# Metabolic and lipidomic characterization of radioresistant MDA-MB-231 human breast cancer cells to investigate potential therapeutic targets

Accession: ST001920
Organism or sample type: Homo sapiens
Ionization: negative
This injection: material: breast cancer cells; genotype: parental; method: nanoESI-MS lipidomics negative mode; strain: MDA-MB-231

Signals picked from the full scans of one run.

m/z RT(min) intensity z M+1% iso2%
864.6 1.07 3.1e3 - - -
619.1 1.07 2.6e3 1 49 -
613.6 1.07 2.5e3 - - -
622.5 1.07 2.1e3 - - -
605.9 1.07 2.1e3 - - -
886.6 1.08 4.8e3 - - -
790.4 1.08 4.0e3 - - -
758.1 1.08 3.4e3 - - -
593.4 1.08 3.1e3 - - -
820.6 1.08 2.1e3 - - -
718.6 1.08 4.7e3 - - -
511.1 1.08 4.2e3 - - -
810.4 1.08 3.0e3 - - -
775.6 1.08 2.9e3 - - -
599.9 1.08 2.4e3 - - -
888.6 1.08 4.0e3 - - -
558.1 1.08 3.4e3 - - -
806.5 1.08 2.9e3 - - -
575.4 1.08 2.5e3 - - -
624.4 1.08 2.2e3 - - -
550.2 1.08 4.0e3 - - -
835.6 1.08 4.9e3 - - -
789.7 1.08 4.3e3 - - -
588.3 1.08 4.1e3 - - -
583.4 1.08 3.7e3 - - -
510.4 1.08 3.3e3 - - -
776.7 1.08 2.5e3 - - -
1066.5 1.08 2.4e3 - - -
791.3 1.08 2.1e3 - - -
789.4 1.09 5.0e3 - - -
606.7 1.09 4.3e3 - - -
889.6 1.09 3.0e3 - - -
1039.2 1.09 2.1e3 - - -
863.6 1.09 5.4e3 - - -
761.6 1.09 4.5e3 - - -
591.7 1.09 2.8e3 - - -
887.1 1.09 2.1e3 - - -
746.8 1.09 2.1e3 - - -
622.0 1.09 3.3e3 - - -
589.5 1.09 3.3e3 - - -
833.2 1.09 2.6e3 - - -
626.0 1.09 2.3e3 - - -
648.3 1.09 2.1e3 - - -
807.9 1.09 5.6e3 - - -
590.0 1.09 4.5e3 - - -
539.3 1.09 4.4e3 - - -
861.6 1.09 4.1e3 - - -
510.2 1.09 3.4e3 - - -
633.1 1.09 2.8e3 - - -
749.6 1.09 2.5e3 - - -
864.2 1.09 2.4e3 - - -
550.3 1.09 3.3e3 - - -
615.6 1.09 3.3e3 - - -
762.2 1.09 3.2e3 - - -
581.2 1.09 3.1e3 - - -
593.2 1.09 3.1e3 - - -
791.5 1.09 2.8e3 - - -
633.2 1.09 2.4e3 - - -
618.7 1.09 2.1e3 - - -
596.2 1.10 5.6e3 - - -
551.8 1.10 3.0e3 - - -
632.4 1.10 2.7e3 - - -
1042.6 1.10 2.4e3 - - -
808.6 1.10 3.5e3 - - -
791.0 1.10 2.3e3 - - -
818.4 1.10 4.1e3 - - -
567.1 1.10 3.8e3 - - -
774.5 1.10 3.0e3 - - -
510.2 1.10 2.8e3 - - -
540.3 1.10 2.8e3 - - -
746.6 1.10 2.6e3 - - -
790.4 1.10 4.2e3 - - -
578.6 1.10 4.0e3 - - -
576.3 1.10 4.0e3 - - -
775.4 1.10 2.6e3 - - -
626.0 1.10 2.6e3 - - -
569.3 1.10 2.5e3 - - -
838.4 1.10 2.4e3 - - -
512.1 1.10 2.1e3 - - -
556.4 1.10 2.1e3 - - -
507.1 1.10 2.1e3 - - -
507.1 1.10 2.1e3 - - -
820.5 1.10 2.1e3 - - -
719.6 1.11 3.0e3 1 42 -
591.5 1.11 2.5e3 - - -
1068.0 1.11 2.2e3 - - -
608.2 1.11 4.9e3 - - -
559.4 1.11 4.2e3 - - -
599.9 1.11 3.1e3 - - -
1040.5 1.11 2.8e3 - - -
763.3 1.11 2.1e3 - - -
761.3 1.11 4.8e3 - - -
750.7 1.11 2.7e3 - - -
614.7 1.11 2.4e3 - - -
732.3 1.11 2.1e3 - - -
508.6 1.11 4.4e3 - - -
809.3 1.11 3.6e3 - - -
551.1 1.11 3.3e3 - - -
630.2 1.11 2.5e3 - - -
865.6 1.11 2.1e3 - - -
